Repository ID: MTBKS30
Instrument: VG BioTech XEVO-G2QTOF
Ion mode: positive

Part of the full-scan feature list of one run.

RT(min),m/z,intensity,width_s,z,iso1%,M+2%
6.22,639.178,4.5e2,2,-,-,-
6.26,251.138,4.9e2,3,-,-,-
6.27,634.306,5.8e2,5,1,37,12
6.27,604.190,5.3e2,3,1,42,-
6.28,441.153,8.0e2,2,1,20,-
6.28,420.222,6.2e2,1,1,36,-
6.29,137.132,6.6e2,2,-,-,-
6.30,423.288,1.0e3,2,-,-,-
6.31,603.177,9.1e2,1,-,-,-
6.31,585.181,5.2e2,1,-,-,-
6.31,545.218,1.3e3,1,-,-,-
6.31,709.363,5.6e2,1,-,-,-
6.32,302.566,4.6e2,1,-,-,-
6.32,524.194,5.1e2,1,-,-,-
6.32,570.232,7.0e2,1,-,-,-
6.32,1075.360,4.5e2,3,-,-,-
6.32,303.568,8.1e2,1,2,30,-
6.32,1017.375,6.3e2,2,-,-,-
6.33,524.204,5.4e2,1,-,-,-
6.33,1091.355,4.8e2,1,-,-,-
6.33,1091.328,1.3e3,3,-,-,-
6.33,502.268,6.8e2,2,-,-,-
6.33,1017.349,1.1e3,2,1,59,27
6.33,304.566,5.3e2,1,-,-,-
6.33,512.200,4.9e2,1,-,-,-
6.33,566.154,6.9e2,2,-,-,-
6.34,423.287,5.0e2,1,-,-,-
6.34,303.567,9.4e2,1,-,-,-
6.34,295.226,8.1e2,2,-,-,-
6.34,220.177,7.8e2,3,-,-,-
6.34,1092.335,7.6e2,2,1,63,-
6.34,530.295,7.1e2,2,1,23,-
6.34,570.238,7.0e2,2,-,-,-
6.34,1092.315,4.4e2,1,-,-,-
6.35,507.221,4.4e2,3,-,-,-
6.35,526.206,5.4e2,1,-,-,-
6.35,220.183,5.2e2,1,-,-,-
6.36,295.231,5.7e2,1,-,-,-
6.36,707.367,4.9e2,1,-,-,-
6.37,604.199,4.6e2,2,1,40,-
